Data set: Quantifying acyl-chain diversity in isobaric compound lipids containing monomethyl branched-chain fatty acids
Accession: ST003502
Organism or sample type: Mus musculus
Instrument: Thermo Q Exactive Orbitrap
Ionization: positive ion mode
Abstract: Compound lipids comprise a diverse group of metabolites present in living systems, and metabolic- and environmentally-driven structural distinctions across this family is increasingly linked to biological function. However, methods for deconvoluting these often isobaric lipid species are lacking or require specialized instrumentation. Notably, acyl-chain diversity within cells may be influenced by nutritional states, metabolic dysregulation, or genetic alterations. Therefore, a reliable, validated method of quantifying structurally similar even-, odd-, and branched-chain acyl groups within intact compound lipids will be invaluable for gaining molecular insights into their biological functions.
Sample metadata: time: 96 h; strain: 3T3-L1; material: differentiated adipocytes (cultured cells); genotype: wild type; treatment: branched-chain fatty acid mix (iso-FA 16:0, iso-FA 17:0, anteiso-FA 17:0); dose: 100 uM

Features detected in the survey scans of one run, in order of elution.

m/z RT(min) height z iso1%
920.769 24.35 3.3e6 1 67
874.786 24.38 4.6e6 1 68
832.738 24.39 2.9e8 1 58
860.768 24.39 1.1e7 1 63
894.753 24.39 1.1e7 1 64
902.815 24.39 9.1e6 1 61
888.800 24.39 7.2e6 1 56
853.665 24.39 2.7e6 1 63
837.692 24.41 2.0e7 1 57
916.832 24.41 5.7e6 1 63
561.487 24.41 5.2e6 1 38
868.737 24.41 2.9e6 1 47
1626.382 24.41 2.3e6 1 116
828.654 24.42 2.0e6 1 37
806.723 24.45 5.4e8 1 56
811.677 24.45 2.9e7 1 53
876.800 24.45 1.9e7 1 54
535.471 24.45 1.2e7 1 33
547.471 24.45 6.3e6 1 33
1600.367 24.45 3.2e6 1 99
850.783 24.46 8.1e6 1 59
521.456 24.46 2.9e6 1 37
509.456 24.46 2.0e6 1 38
780.707 24.48 1.7e8 1 54
836.764 24.48 6.9e6 1 49
827.652 24.48 3.6e6 - -
785.662 24.49 7.9e6 1 54
754.691 24.51 1.7e7 1 53
858.753 24.52 1.5e7 1 63
413.265 24.56 2.6e6 - -
908.769 24.58 4.1e6 1 60
922.784 24.61 1.8e6 - -
870.753 24.65 1.6e7 1 62
896.769 24.65 1.1e7 1 61
799.678 24.65 6.8e6 1 54
875.710 24.65 2.2e6 1 55
768.707 24.69 1.9e7 1 53
867.682 24.69 3.2e6 1 63
851.708 24.71 2.8e7 1 60
874.784 24.71 1.6e7 1 61
888.801 24.71 6.3e6 1 64
846.753 24.72 5.1e8 1 60
916.831 24.72 1.6e7 1 62
902.816 24.72 1.0e7 1 63
575.503 24.72 9.0e6 1 41
930.847 24.72 8.7e6 1 69
882.755 24.75 2.9e6 1 55
1654.413 24.75 2.2e6 1 124
841.667 24.76 4.1e6 1 51
820.738 24.78 1.2e9 1 58
876.799 24.78 2.3e7 1 61
547.471 24.78 1.5e7 1 38
1628.397 24.78 3.9e6 1 139
825.692 24.79 4.0e7 1 52
890.816 24.79 3.9e7 1 60
549.487 24.79 2.8e7 1 39
803.709 24.79 2.2e6 1 55
850.780 24.81 1.3e7 1 47
521.456 24.81 6.8e6 1 41
794.723 24.82 4.5e8 1 55
864.800 24.82 1.8e7 1 51
523.472 24.82 5.9e6 1 41
1602.384 24.82 3.0e6 1 107
799.677 24.83 1.1e7 1 55
884.769 24.83 7.3e6 1 65
768.707 24.88 5.0e7 1 53
872.769 24.88 2.5e7 1 65
838.781 24.88 2.6e6 1 54
801.683 24.88 1.9e6 - -
870.752 24.89 1.9e6 1 65
877.727 24.89 1.9e6 1 71
563.503 24.98 1.0e7 1 42
910.784 24.98 3.0e6 - -
782.722 25.05 4.2e7 1 52
865.724 25.05 1.1e7 1 60
888.800 25.05 6.5e6 1 64
922.784 25.05 4.1e6 1 70
860.769 25.06 1.9e8 1 61
930.847 25.06 6.0e6 1 63
806.722 25.06 5.0e6 1 48
818.724 25.06 3.8e6 1 56
944.862 25.06 3.6e6 1 61
792.707 25.06 3.0e6 - -
917.835 25.06 3.0e6 - -
832.739 25.06 2.5e6 - -
575.502 25.09 3.2e6 1 40
834.754 25.10 6.5e8 1 59
839.708 25.10 3.3e7 1 51
904.831 25.10 2.2e7 1 72
919.850 25.10 8.6e6 1 33
896.769 25.10 5.3e6 1 58
561.487 25.10 4.4e6 1 38
855.682 25.10 4.1e6 1 51
1656.428 25.10 3.0e6 1 114
1630.413 25.13 2.9e6 1 133
808.801 25.13 2.3e6 1 66
808.738 25.16 6.1e8 1 55
878.815 25.16 2.4e7 1 62
813.693 25.16 1.9e7 1 53
535.471 25.16 9.3e6 1 40
865.803 25.16 9.0e6 - -
537.487 25.18 6.4e6 1 41
838.771 25.18 5.2e6 - -
829.667 25.18 2.7e6 1 53
1604.399 25.18 2.4e6 1 134
782.722 25.20 8.7e7 1 54
886.784 25.20 7.1e6 - -
852.797 25.20 4.6e6 1 52
794.722 25.20 4.4e6 - -
509.456 25.20 2.0e6 1 38
787.677 25.22 2.8e6 1 45
867.819 25.22 2.0e6 1 35
887.787 25.25 4.5e6 - -
910.784 25.29 3.9e6 1 65
848.854 25.29 2.1e6 - -
924.800 25.31 3.7e6 1 65
827.708 25.35 1.8e7 1 58
898.784 25.35 9.6e6 1 66
822.672 25.35 2.9e6 - -
843.683 25.35 2.7e6 1 54
1632.429 25.35 2.1e6 1 132
879.740 25.39 1.3e7 1 58
916.831 25.39 2.5e6 1 61
801.693 25.39 2.0e6 1 58
874.784 25.40 2.5e8 1 63
796.738 25.40 8.4e7 1 58
944.863 25.40 7.6e6 1 68
902.815 25.40 6.7e6 1 66
958.879 25.40 4.6e6 1 63
930.847 25.40 4.5e6 1 61
603.534 25.40 2.1e6 1 40
932.862 25.45 1.6e7 1 61
869.698 25.45 3.3e6 1 55
1684.460 25.45 3.0e6 1 120
848.769 25.46 8.7e8 1 59
918.847 25.46 2.8e7 1 70
853.723 25.46 2.8e7 1 61
904.831 25.46 1.6e7 1 75
575.502 25.46 9.6e6 1 49
577.518 25.46 9.1e6 1 42
890.816 25.46 8.5e6 1 62
1658.444 25.51 3.7e6 1 121
822.754 25.52 1.1e9 1 58
892.831 25.52 3.7e7 1 66
549.487 25.52 3.3e7 1 40
827.708 25.52 2.9e7 1 54
878.815 25.52 2.2e7 1 60
900.800 25.52 6.9e6 1 68
1632.429 25.52 5.2e6 1 120
843.683 25.52 3.9e6 1 53
1628.476 25.52 2.5e6 1 46
551.503 25.53 1.2e7 1 40
912.799 25.56 3.3e6 1 77
796.738 25.59 2.3e8 1 56
866.814 25.59 1.1e7 1 49
523.471 25.59 7.7e6 1 37
801.693 25.59 4.9e6 1 54
881.833 25.59 3.9e6 1 35
853.802 25.59 3.7e6 1 38
1606.412 25.59 2.0e6 1 113
862.785 25.65 3.4e8 1 60
867.739 25.65 1.6e7 1 57
932.863 25.65 1.1e7 1 66
946.878 25.65 6.2e6 1 63
591.534 25.66 3.1e6 1 51
820.739 25.69 4.1e6 1 65
1686.475 25.69 2.8e6 1 94
808.737 25.69 2.8e6 1 52
835.759 25.69 2.2e6 - -
836.769 25.71 6.4e8 1 58
906.847 25.71 2.5e7 1 55
841.724 25.71 2.3e7 1 59
857.698 25.71 3.3e6 1 60
1660.460 25.72 3.8e6 1 140
565.519 25.75 5.7e6 1 44
810.754 25.76 1.7e8 1 56
888.800 25.76 5.5e7 1 67
815.709 25.76 4.5e6 1 55
893.757 25.76 3.2e6 1 65
881.834 25.78 4.3e6 1 31
926.816 25.79 2.4e6 1 68
883.714 25.79 2.0e6 1 68
869.745 25.81 2.8e6 1 27
563.502 25.89 1.2e7 1 41
921.866 25.89 9.2e6 1 34
810.754 25.94 2.8e8 1 55
880.831 25.94 1.3e7 1 54
537.487 25.94 1.1e7 1 38
894.846 25.94 9.2e6 1 62
867.818 25.94 4.3e6 1 40
806.759 25.94 3.5e6 1 54
535.508 25.94 2.9e6 - -
815.709 25.95 7.6e6 1 55
780.743 25.98 1.9e6 1 70
914.816 26.08 3.0e6 1 77
871.714 26.08 2.9e6 - -
926.816 26.08 2.1e6 1 71
902.816 26.09 5.5e7 1 64
907.772 26.09 3.7e6 1 64
822.754 26.11 8.2e6 1 53
848.770 26.11 6.4e6 1 56
820.738 26.11 5.8e6 1 62
834.754 26.11 3.4e6 1 57
808.738 26.11 2.9e6 1 54
846.754 26.11 2.5e6 1 57
794.722 26.11 2.4e6 - -
824.770 26.14 2.4e8 1 59
904.826 26.14 1.6e7 1 42
829.725 26.14 7.6e6 1 51
895.850 26.14 5.3e6 1 35
909.865 26.14 3.7e6 - -
901.804 26.14 2.3e6 - -
918.848 26.15 3.4e6 1 81
603.534 26.15 3.2e6 1 42
876.801 26.17 2.9e8 1 62
881.755 26.17 1.5e7 1 59
897.730 26.17 1.9e6 1 64
946.879 26.18 7.5e6 1 69
932.863 26.18 5.6e6 1 62
960.894 26.18 5.4e6 1 60
577.518 26.24 1.7e7 1 44
850.785 26.25 6.1e8 1 60
920.863 26.25 2.4e7 1 65
855.740 26.25 1.9e7 1 62
934.878 26.25 1.6e7 1 61
906.847 26.25 1.3e7 1 67
871.714 26.25 3.3e6 1 53
1688.492 26.25 3.1e6 1 126
820.775 26.27 2.1e6 1 53
1662.476 26.31 2.3e6 1 112
824.770 26.32 4.7e8 1 57
551.503 26.32 2.6e7 1 39
894.847 26.32 1.9e7 1 59
908.862 26.32 1.3e7 1 59
829.724 26.32 1.3e7 1 55
880.831 26.32 1.3e7 1 59
1636.460 26.32 3.3e6 1 77
845.699 26.32 2.3e6 1 66
794.758 26.35 2.9e6 1 48
890.816 26.37 8.4e7 1 63
895.773 26.38 4.6e6 1 59
822.754 26.38 3.5e6 1 52
836.769 26.38 3.0e6 1 57
848.769 26.38 2.2e6 1 64
892.826 26.41 2.0e7 1 39
591.534 26.41 4.9e6 1 41
806.759 26.41 2.1e6 1 58
549.487 26.41 1.9e6 - -
869.755 26.42 1.4e7 1 59
1716.523 26.42 2.0e6 1 109
864.801 26.44 3.2e8 1 61
885.729 26.44 2.5e6 1 64
948.894 26.45 6.1e6 1 68
916.831 26.47 4.8e6 1 75
838.785 26.51 2.5e8 1 57
565.518 26.51 8.6e6 1 39
922.878 26.51 6.3e6 1 57
859.715 26.51 1.9e6 1 61
843.740 26.53 9.9e6 1 58
822.753 26.57 1.9e6 1 58
878.816 26.63 7.4e7 1 61
883.771 26.63 4.8e6 1 58
907.851 26.63 3.6e6 - -
949.898 26.63 3.1e6 - -
962.909 26.63 1.9e6 1 57
834.791 26.64 4.9e6 1 62
852.801 26.71 7.8e7 1 58
857.756 26.71 4.5e6 1 60
808.775 26.76 8.0e6 1 56
535.508 26.76 4.9e6 1 37
537.524 26.77 3.8e6 1 43
930.848 26.83 3.2e6 1 76
509.492 26.83 2.1e6 1 34
782.759 26.83 2.0e6 1 56
852.801 26.90 4.6e7 1 59
866.816 26.90 1.5e7 1 60
850.784 26.90 4.2e6 1 57
822.753 26.90 3.5e6 1 50
824.767 26.90 3.3e6 1 53
836.769 26.90 2.3e6 1 52
820.738 26.90 2.3e6 1 56
848.769 26.90 2.3e6 1 53
857.756 26.92 4.1e6 1 58
904.832 26.93 2.4e7 1 66
909.788 26.95 2.7e6 1 59
822.753 26.98 2.5e6 1 54
820.738 26.98 2.2e6 1 60
848.769 26.98 1.9e6 1 53
878.817 27.02 7.2e7 1 61
883.772 27.02 7.4e6 1 64
934.879 27.02 2.7e6 1 64
962.910 27.02 2.5e6 1 68
948.895 27.03 3.2e6 1 64
920.862 27.03 2.3e6 1 60
866.817 27.10 1.2e7 1 58
918.848 27.10 3.1e6 1 69
852.801 27.12 6.9e7 1 59
922.879 27.12 3.1e6 1 69
936.894 27.12 2.7e6 1 62
579.534 27.12 2.0e6 1 42
857.756 27.13 6.4e6 1 57
822.791 27.13 3.4e6 1 61
892.832 27.21 2.0e7 1 63
523.508 27.22 3.3e6 1 36
897.788 27.22 2.5e6 1 62
796.775 27.22 2.4e6 1 54
866.817 27.31 2.2e7 1 60
871.772 27.32 2.5e6 1 64
862.822 27.41 2.4e6 1 58
880.832 27.50 3.3e6 1 60
836.806 27.51 4.8e6 1 62
563.539 27.51 3.3e6 1 43
866.817 27.54 6.9e6 1 59
537.524 27.63 7.1e6 1 39
810.791 27.63 4.0e6 1 59
815.746 27.63 1.9e6 1 52
932.864 27.69 2.4e6 1 66
880.832 27.72 2.1e6 1 55
906.848 27.80 4.6e6 1 65
551.539 27.82 1.9e6 1 40
880.832 27.95 4.7e6 1 60
822.753 28.14 1.9e7 1 52
850.784 28.14 1.6e7 1 55
820.739 28.14 1.4e7 1 54
848.769 28.14 1.3e7 1 58
836.769 28.14 1.2e7 1 55
824.768 28.14 1.2e7 1 48
864.799 28.14 7.3e6 1 56
834.754 28.14 7.1e6 1 59
838.783 28.14 6.5e6 1 47
876.800 28.14 6.2e6 1 62
808.739 28.14 5.9e6 1 54
862.785 28.14 5.8e6 1 61
794.723 28.14 5.0e6 1 50
846.754 28.14 4.6e6 1 60
878.814 28.14 4.4e6 1 56
810.753 28.14 4.4e6 1 47
818.724 28.14 3.8e6 1 55
806.723 28.14 3.2e6 1 52
796.738 28.14 3.1e6 1 52
792.707 28.14 2.8e6 1 54
874.785 28.14 2.8e6 1 65
890.816 28.14 2.4e6 1 65
892.830 28.14 2.0e6 1 58
822.754 28.31 2.5e6 1 57
820.738 28.31 2.1e6 1 58
848.769 28.31 1.9e6 1 56
850.784 28.31 1.8e6 1 55
822.754 29.10 1.9e6 1 54
822.754 30.45 2.0e6 1 60
850.785 30.45 1.9e6 1 54
822.753 30.81 2.7e6 1 51
820.738 30.81 2.0e6 1 52
850.784 30.81 1.9e6 1 56
848.769 30.81 1.9e6 1 57
822.753 30.86 4.7e6 1 53
820.738 30.86 4.0e6 1 57
848.769 30.86 3.3e6 1 60
850.784 30.86 2.7e6 1 53
836.769 30.86 2.0e6 1 60
822.754 30.93 2.8e6 1 56
850.784 30.93 2.2e6 1 52
820.738 30.93 1.9e6 1 56
848.769 30.93 1.8e6 1 60
